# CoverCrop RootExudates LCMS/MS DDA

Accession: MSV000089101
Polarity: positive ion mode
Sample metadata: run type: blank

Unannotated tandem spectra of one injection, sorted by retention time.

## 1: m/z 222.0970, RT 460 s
++++ above 60% of base peak: 207.103
+++ 25-60%: 206.099, 208.109
++ 5-25%: 95.090, 123.122, 165.072, 180.098
+ below 5%: 107.049, 121.109, 135.118

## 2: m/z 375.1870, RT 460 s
++++ above 60% of base peak: 217.084, 221.131, 317.175, 334.211, 357.207, 357.252, 357.265, 375.184
+++ 25-60%: 121.067, 179.154

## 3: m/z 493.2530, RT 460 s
++++ above 60% of base peak: 405.287, 432.259, 433.260, 453.185
+++ 25-60%: 135.085, 151.018, 161.107, 346.170, 371.228, 463.241

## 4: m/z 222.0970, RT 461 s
++++ above 60% of base peak: 207.106
++ 5-25%: 91.059, 121.077, 123.050, 163.081, 165.062, 169.112, 195.120, 206.097, 208.114

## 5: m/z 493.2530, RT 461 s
++++ above 60% of base peak: 193.123, 335.225, 351.178, 353.213, 375.276, 411.113
+++ 25-60%: 123.050, 183.113, 475.273, 475.336

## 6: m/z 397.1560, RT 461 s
++++ above 60% of base peak: 138.093
++ 5-25%: 110.032, 110.038, 209.083, 210.086, 211.094
+ below 5%: 123.040

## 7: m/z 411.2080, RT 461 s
++++ above 60% of base peak: 173.079
++ 5-25%: 112.111, 171.084, 271.151, 371.226, 393.271
+ below 5%: 142.104, 149.035, 174.081, 212.179

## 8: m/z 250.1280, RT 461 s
++++ above 60% of base peak: 235.133
+++ 25-60%: 119.086, 221.121, 235.146
++ 5-25%: 107.088, 180.099, 193.094, 221.133, 222.127, 236.137

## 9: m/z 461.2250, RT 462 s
++++ above 60% of base peak: 175.053, 223.093, 249.119, 321.169, 361.188, 444.242
+++ 25-60%: 119.083, 171.130, 207.146, 403.266

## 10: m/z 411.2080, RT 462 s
++++ above 60% of base peak: 173.080
++ 5-25%: 112.108, 149.025, 255.106, 274.135, 299.103, 394.211
+ below 5%: 313.068, 353.202, 393.212

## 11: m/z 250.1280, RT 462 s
++++ above 60% of base peak: 235.136
+++ 25-60%: 220.116, 221.119, 236.140
++ 5-25%: 81.075, 107.087, 110.981, 133.112, 222.117, 234.128

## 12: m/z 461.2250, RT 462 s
++++ above 60% of base peak: 147.088, 197.045, 263.234, 280.004, 379.116, 379.172, 404.244, 443.237, 443.255, 444.368

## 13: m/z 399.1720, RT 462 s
++++ above 60% of base peak: 138.091, 139.096, 283.117, 343.135
+++ 25-60%: 281.144
++ 5-25%: 148.125, 193.127, 271.079, 327.142, 343.160

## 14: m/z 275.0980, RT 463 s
++++ above 60% of base peak: 105.034
+++ 25-60%: 137.060
++ 5-25%: 77.039, 169.103
+ below 5%: 143.086, 187.112, 215.108

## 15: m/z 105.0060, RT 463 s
++++ above 60% of base peak: 77.040
++ 5-25%: 50.014, 78.044, 103.053
+ below 5%: 79.061

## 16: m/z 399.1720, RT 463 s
++++ above 60% of base peak: 138.091, 343.135
+++ 25-60%: 138.099, 139.095, 281.142, 283.112, 327.144
++ 5-25%: 181.100, 223.079, 296.166

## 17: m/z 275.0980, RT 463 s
++++ above 60% of base peak: 105.034
+++ 25-60%: 137.060
++ 5-25%: 77.040, 169.101
+ below 5%: 106.037, 154.080, 173.060, 197.096

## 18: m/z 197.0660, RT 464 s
++++ above 60% of base peak: 141.071, 153.072, 154.078, 179.086, 181.064, 182.072
+++ 25-60%: 179.095
++ 5-25%: 115.054, 129.072, 178.077

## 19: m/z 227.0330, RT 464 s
++++ above 60% of base peak: 124.022
+++ 25-60%: 149.019
++ 5-25%: 80.050, 92.051, 93.057
+ below 5%: 118.056, 194.085

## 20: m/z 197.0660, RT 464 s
++++ above 60% of base peak: 141.071, 153.072, 154.079, 179.085
+++ 25-60%: 181.061, 181.071, 182.072, 182.083
++ 5-25%: 152.064, 178.076

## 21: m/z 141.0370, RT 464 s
++++ above 60% of base peak: 115.055
++ 5-25%: 115.064

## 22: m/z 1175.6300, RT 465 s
++++ above 60% of base peak: 423.364
++ 5-25%: 233.077, 251.090, 379.177, 405.350, 424.365, 424.384, 441.379, 581.381, 599.378

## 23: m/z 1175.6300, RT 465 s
++++ above 60% of base peak: 423.368
+++ 25-60%: 424.365, 581.383
++ 5-25%: 207.181, 215.077, 405.336, 405.350, 406.357, 424.380, 1029.547

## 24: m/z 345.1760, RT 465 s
++++ above 60% of base peak: 158.926, 212.125, 220.096, 252.194, 327.204, 327.218, 345.173
+++ 25-60%: 95.074, 271.180, 305.147

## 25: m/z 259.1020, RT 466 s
++++ above 60% of base peak: 105.072, 143.086, 157.101
+++ 25-60%: 128.060, 157.110, 171.084, 180.101
++ 5-25%: 91.054, 91.060, 158.105

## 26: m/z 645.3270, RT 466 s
++++ above 60% of base peak: 547.335
+++ 25-60%: 481.247, 503.159, 512.274, 515.138, 580.209, 587.366, 600.812, 636.847, 637.862

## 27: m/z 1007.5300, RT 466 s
++++ above 60% of base peak: 1007.525
++ 5-25%: 997.681
+ below 5%: 438.165, 606.313, 635.514, 663.437, 893.434, 898.077, 975.143, 991.545

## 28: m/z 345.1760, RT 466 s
++++ above 60% of base peak: 109.098, 135.083, 149.107, 161.140, 170.111, 199.155, 244.177, 263.150, 291.169, 297.211

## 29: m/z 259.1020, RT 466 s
++++ above 60% of base peak: 105.070, 129.073, 143.087
+++ 25-60%: 91.054, 92.060, 105.036, 128.061, 157.095, 157.106, 201.170

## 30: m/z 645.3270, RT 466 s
++++ above 60% of base peak: 645.332
++ 5-25%: 180.150, 281.239, 404.231, 413.128, 523.403, 577.497, 599.181, 600.363, 641.611

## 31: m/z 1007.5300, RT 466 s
++++ above 60% of base peak: 177.086, 557.377, 664.441, 746.331, 777.396, 915.490, 926.032, 939.080, 965.984, 994.111

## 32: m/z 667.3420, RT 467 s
++++ above 60% of base peak: 265.109, 313.705, 419.259, 453.120, 536.299, 592.318, 593.299, 638.343, 658.355
+++ 25-60%: 605.502

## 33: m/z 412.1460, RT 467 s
++++ above 60% of base peak: 380.146
++ 5-25%: 381.150

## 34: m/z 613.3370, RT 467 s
++++ above 60% of base peak: 280.204, 321.664, 356.195, 401.230, 412.297, 478.700, 567.286, 570.321, 578.263, 596.341

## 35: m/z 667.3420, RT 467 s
++++ above 60% of base peak: 667.332
++ 5-25%: 215.096, 269.188, 317.152, 388.167, 453.131, 516.247, 578.305, 622.851, 638.343

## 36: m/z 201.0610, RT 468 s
++++ above 60% of base peak: 128.064, 153.070, 155.086
+++ 25-60%: 115.054, 128.058, 129.068, 154.078
++ 5-25%: 141.070, 142.077, 142.086

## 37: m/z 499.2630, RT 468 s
++++ above 60% of base peak: 271.150, 329.139, 481.241
+++ 25-60%: 287.186, 381.190, 417.165, 428.194, 429.205, 482.260, 482.301

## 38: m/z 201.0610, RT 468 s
++++ above 60% of base peak: 128.062, 129.069, 153.070, 155.088
+++ 25-60%: 91.053, 115.056, 142.079, 154.079
++ 5-25%: 127.054, 156.096

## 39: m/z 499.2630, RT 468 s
++++ above 60% of base peak: 124.122, 142.063, 215.148, 284.226, 381.193, 420.246
+++ 25-60%: 218.122, 267.176, 286.171, 335.216

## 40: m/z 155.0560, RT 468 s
++++ above 60% of base peak: 127.054, 128.062, 153.071
+++ 25-60%: 115.053, 127.061, 152.064
++ 5-25%: 115.060, 116.062, 126.048, 129.071

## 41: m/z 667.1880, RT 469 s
++++ above 60% of base peak: 215.093, 265.110
+++ 25-60%: 453.114, 633.377, 639.336, 651.375
++ 5-25%: 109.065, 207.070, 371.139, 454.125

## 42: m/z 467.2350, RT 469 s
++++ above 60% of base peak: 467.236
++ 5-25%: 83.090, 195.065, 249.073, 259.174, 340.049, 381.152, 386.137, 426.226, 462.378

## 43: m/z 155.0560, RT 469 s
++++ above 60% of base peak: 115.054, 127.056, 128.061, 153.071
+++ 25-60%: 127.050
++ 5-25%: 77.040, 128.072, 129.064, 151.055, 152.065

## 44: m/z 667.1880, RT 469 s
++++ above 60% of base peak: 453.114
+++ 25-60%: 265.104
++ 5-25%: 215.105, 252.149, 305.104, 325.113, 443.136, 509.285, 552.813, 638.837

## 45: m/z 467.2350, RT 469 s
++++ above 60% of base peak: 95.089, 381.146, 387.165, 405.206, 427.190, 439.348, 449.241
+++ 25-60%: 177.112, 199.123, 383.178

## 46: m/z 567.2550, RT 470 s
++++ above 60% of base peak: 295.133
++ 5-25%: 164.088, 296.133, 317.234, 537.791
+ below 5%: 181.088, 431.223, 549.342

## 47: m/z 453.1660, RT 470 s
++++ above 60% of base peak: 289.113
+++ 25-60%: 289.127
++ 5-25%: 123.080, 133.062, 210.184, 237.096, 289.142, 290.118, 387.319, 410.257

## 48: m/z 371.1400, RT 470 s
++++ above 60% of base peak: 289.116
+++ 25-60%: 290.121, 331.152
++ 5-25%: 57.071, 128.112, 131.090, 149.104, 177.104, 205.099, 335.232

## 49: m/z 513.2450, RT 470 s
++++ above 60% of base peak: 226.125, 314.145, 367.207, 473.065, 474.194
+++ 25-60%: 235.099, 238.119, 395.076, 455.257, 506.335

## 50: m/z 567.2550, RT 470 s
++++ above 60% of base peak: 295.132
++ 5-25%: 162.116, 292.213, 296.140, 339.225, 364.175, 416.685, 418.753, 505.741, 524.271

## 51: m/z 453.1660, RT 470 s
++++ above 60% of base peak: 289.117
+++ 25-60%: 173.077
++ 5-25%: 133.063, 289.130, 333.159, 359.721, 371.128, 393.240, 411.101, 435.239

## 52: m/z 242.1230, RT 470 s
++++ above 60% of base peak: 200.107
+++ 25-60%: 105.033, 186.092, 212.105
++ 5-25%: 54.039, 130.081, 158.075, 187.093, 209.126, 213.117

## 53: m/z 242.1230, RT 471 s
++++ above 60% of base peak: 200.108
+++ 25-60%: 186.095, 212.107
++ 5-25%: 109.106, 171.101, 171.117, 173.100, 200.122, 201.116, 224.146

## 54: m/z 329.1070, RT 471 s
++++ above 60% of base peak: 241.166, 256.215, 268.262, 269.271, 312.196
+++ 25-60%: 196.120, 203.113, 215.106, 251.187, 301.107

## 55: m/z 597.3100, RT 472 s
++++ above 60% of base peak: 139.047, 215.081, 295.129, 330.210, 348.129, 374.804, 409.219, 410.222, 481.247, 579.361

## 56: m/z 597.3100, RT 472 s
++++ above 60% of base peak: 237.124, 293.113, 409.209, 410.223, 415.264, 484.763, 500.758, 509.344, 516.309, 580.334

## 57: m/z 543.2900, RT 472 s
++++ above 60% of base peak: 95.090, 149.030, 372.194, 405.230, 472.217, 512.783, 526.260
+++ 25-60%: 444.202, 472.236, 473.230

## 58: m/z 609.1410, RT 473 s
++++ above 60% of base peak: 229.048
++ 5-25%: 133.089, 207.067, 229.060, 393.739, 395.075, 413.115, 435.112, 551.259, 569.201

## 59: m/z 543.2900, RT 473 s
++++ above 60% of base peak: 543.290
++ 5-25%: 133.088, 215.185, 425.211, 435.729, 439.229, 451.341, 456.980, 525.183, 526.295

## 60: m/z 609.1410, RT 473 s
++++ above 60% of base peak: 229.049
++ 5-25%: 207.066, 229.064, 230.052, 355.084, 395.084, 405.703, 435.105, 436.114, 591.389

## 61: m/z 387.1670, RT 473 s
++++ above 60% of base peak: 175.016, 331.132
++ 5-25%: 83.051, 231.079, 275.069, 275.081, 332.131
+ below 5%: 227.045

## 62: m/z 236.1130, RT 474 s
++++ above 60% of base peak: 221.121
++ 5-25%: 206.098, 208.117, 220.116, 222.127

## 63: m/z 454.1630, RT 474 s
++++ above 60% of base peak: 336.092
+++ 25-60%: 149.024, 207.067, 230.117, 336.079
++ 5-25%: 188.074, 230.128, 231.123, 288.161, 294.693

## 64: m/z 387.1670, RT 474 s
++++ above 60% of base peak: 175.015
+++ 25-60%: 331.131
++ 5-25%: 231.083, 275.068
+ below 5%: 231.074

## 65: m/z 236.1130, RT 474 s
++++ above 60% of base peak: 221.121
++ 5-25%: 208.114, 220.118, 222.121, 222.130

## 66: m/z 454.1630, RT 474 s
++++ above 60% of base peak: 336.090
+++ 25-60%: 149.024, 207.066, 230.119
++ 5-25%: 175.161, 188.068, 288.160, 288.175, 370.142, 421.693

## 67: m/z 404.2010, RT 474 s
++++ above 60% of base peak: 203.108, 263.129
+++ 25-60%: 235.136
++ 5-25%: 175.115, 204.107, 207.138, 231.099, 231.110, 264.133, 267.159

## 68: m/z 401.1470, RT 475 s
++++ above 60% of base peak: 173.141, 313.208, 357.249
+++ 25-60%: 129.075, 221.000, 255.213, 259.136, 295.195, 319.211, 361.165

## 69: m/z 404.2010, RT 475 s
++++ above 60% of base peak: 203.107, 263.129
+++ 25-60%: 235.134
++ 5-25%: 175.110, 204.109, 207.144, 231.105, 235.144, 264.131, 295.157

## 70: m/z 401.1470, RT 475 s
++++ above 60% of base peak: 360.269, 361.203
+++ 25-60%: 111.082, 145.111, 147.029, 160.135, 228.114, 230.161, 268.156, 383.214

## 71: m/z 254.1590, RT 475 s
++++ above 60% of base peak: 107.090, 146.027, 196.114, 224.140, 225.154, 238.074
+++ 25-60%: 108.091, 170.099, 210.132, 224.153

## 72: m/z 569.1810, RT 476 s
++++ above 60% of base peak: 265.103
+++ 25-60%: 149.027, 149.035, 265.117, 309.195, 334.171, 372.136, 401.321, 426.687, 438.240

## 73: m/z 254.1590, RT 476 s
++++ above 60% of base peak: 196.119, 225.150
+++ 25-60%: 83.094, 93.073, 96.995, 123.119, 135.116, 210.141, 213.157, 239.082

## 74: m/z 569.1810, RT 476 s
++++ above 60% of base peak: 265.112
+++ 25-60%: 135.084, 149.032, 217.142, 229.055, 333.168, 350.134, 393.154, 529.252
++ 5-25%: 367.887

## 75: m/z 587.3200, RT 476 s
++++ above 60% of base peak: 135.081, 305.217, 444.915, 516.261, 578.294
+++ 25-60%: 208.074, 402.131, 558.290, 570.214, 578.809

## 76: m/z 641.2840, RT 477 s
++++ above 60% of base peak: 641.289
++ 5-25%: 378.288, 391.167, 453.170, 606.240, 609.011
+ below 5%: 409.721, 511.231, 579.343, 591.857

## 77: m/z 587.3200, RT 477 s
++++ above 60% of base peak: 587.314
++ 5-25%: 578.872
+ below 5%: 175.145, 314.186, 317.192, 474.844, 479.251, 532.124, 569.366, 578.295

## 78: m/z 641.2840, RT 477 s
++++ above 60% of base peak: 453.179, 626.342, 641.275
+++ 25-60%: 166.102, 246.152, 270.172, 403.712, 560.143
++ 5-25%: 441.234, 501.224

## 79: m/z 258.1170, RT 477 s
++++ above 60% of base peak: 131.051
+++ 25-60%: 103.056, 130.067, 157.102, 158.059
++ 5-25%: 128.065, 129.071, 142.077, 143.083, 176.073

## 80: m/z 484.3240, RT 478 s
++++ above 60% of base peak: 101.058
+++ 25-60%: 101.064
++ 5-25%: 113.062, 237.158, 363.135, 373.271, 387.018, 455.729, 467.231, 472.287

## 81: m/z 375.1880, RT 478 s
++++ above 60% of base peak: 173.108, 239.182, 251.150, 252.991, 275.161, 285.153, 294.198, 332.154, 335.222, 375.183

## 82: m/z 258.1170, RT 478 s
++++ above 60% of base peak: 131.048, 158.062
+++ 25-60%: 103.056, 130.066, 131.056, 176.071
++ 5-25%: 129.072, 143.087, 157.101, 159.064

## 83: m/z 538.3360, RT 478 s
++++ above 60% of base peak: 125.102, 155.111, 283.188, 298.169, 333.180, 372.201, 393.208, 443.118
+++ 25-60%: 214.184, 379.157

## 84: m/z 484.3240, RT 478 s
++++ above 60% of base peak: 101.061
++ 5-25%: 102.065, 117.095, 135.075, 153.063, 159.098, 180.120, 221.064, 359.220, 443.222

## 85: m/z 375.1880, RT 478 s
++++ above 60% of base peak: 254.142, 295.159, 317.170, 317.215
+++ 25-60%: 71.014, 138.054, 237.122, 248.150, 288.240, 332.207

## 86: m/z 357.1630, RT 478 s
++++ above 60% of base peak: 177.129, 205.123
++ 5-25%: 121.103, 159.117
+ below 5%: 149.130, 187.111, 206.131

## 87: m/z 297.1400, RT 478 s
++++ above 60% of base peak: 159.119, 177.126, 205.123
+++ 25-60%: 93.069, 121.107, 135.080
++ 5-25%: 121.098, 149.138, 178.132, 280.199

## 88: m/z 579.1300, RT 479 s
++++ above 60% of base peak: 149.024, 207.066
+++ 25-60%: 413.124
++ 5-25%: 189.055, 208.073, 355.082, 561.138
+ below 5%: 339.088

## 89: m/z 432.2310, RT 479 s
++++ above 60% of base peak: 205.122, 265.143
+++ 25-60%: 109.106, 119.087, 177.134, 221.125, 237.151, 309.149, 385.247, 415.223

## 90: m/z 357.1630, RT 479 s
++++ above 60% of base peak: 177.128, 205.123
++ 5-25%: 121.102, 149.098, 149.134, 159.116, 187.114, 206.125, 237.152
+ below 5%: 178.128

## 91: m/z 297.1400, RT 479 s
++++ above 60% of base peak: 177.129, 205.125
+++ 25-60%: 121.103, 159.117
++ 5-25%: 107.092, 131.090, 135.120, 149.098, 149.138, 163.108

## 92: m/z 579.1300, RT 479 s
++++ above 60% of base peak: 207.066
+++ 25-60%: 149.023
++ 5-25%: 149.030, 208.069, 355.082, 413.124

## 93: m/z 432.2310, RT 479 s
++++ above 60% of base peak: 119.086, 265.149, 266.148
+++ 25-60%: 135.076, 135.083, 205.120, 215.113, 314.227, 345.261, 392.239

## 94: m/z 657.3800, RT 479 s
++++ above 60% of base peak: 175.139, 469.178, 481.354, 481.375, 559.063, 617.088, 617.115
+++ 25-60%: 247.179, 587.358, 614.262

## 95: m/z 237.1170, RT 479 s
++++ above 60% of base peak: 93.072, 107.088, 121.101
+++ 25-60%: 91.057, 159.116, 159.123, 209.121, 221.131, 222.122, 223.139

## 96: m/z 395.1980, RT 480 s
++++ above 60% of base peak: 221.211
+++ 25-60%: 100.114, 125.095, 188.080, 256.951, 263.111, 292.236, 331.172, 354.202, 355.133

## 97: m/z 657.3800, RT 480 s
++++ above 60% of base peak: 617.099
+++ 25-60%: 133.085, 151.097, 306.146, 481.363, 617.080
++ 5-25%: 122.093, 250.073, 344.156, 510.703

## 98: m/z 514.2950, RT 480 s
++++ above 60% of base peak: 100.113, 119.087, 351.092
+++ 25-60%: 351.113
++ 5-25%: 83.084, 83.093, 101.122, 135.081, 382.090, 427.266

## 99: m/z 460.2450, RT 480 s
++++ above 60% of base peak: 119.088
+++ 25-60%: 135.090
++ 5-25%: 76.060, 289.177, 341.192, 343.201, 421.227, 443.285, 451.757, 460.242

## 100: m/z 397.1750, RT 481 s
++++ above 60% of base peak: 119.087
+++ 25-60%: 119.080
++ 5-25%: 93.075, 120.095, 158.015, 253.118, 296.164
+ below 5%: 104.063, 296.136, 357.220
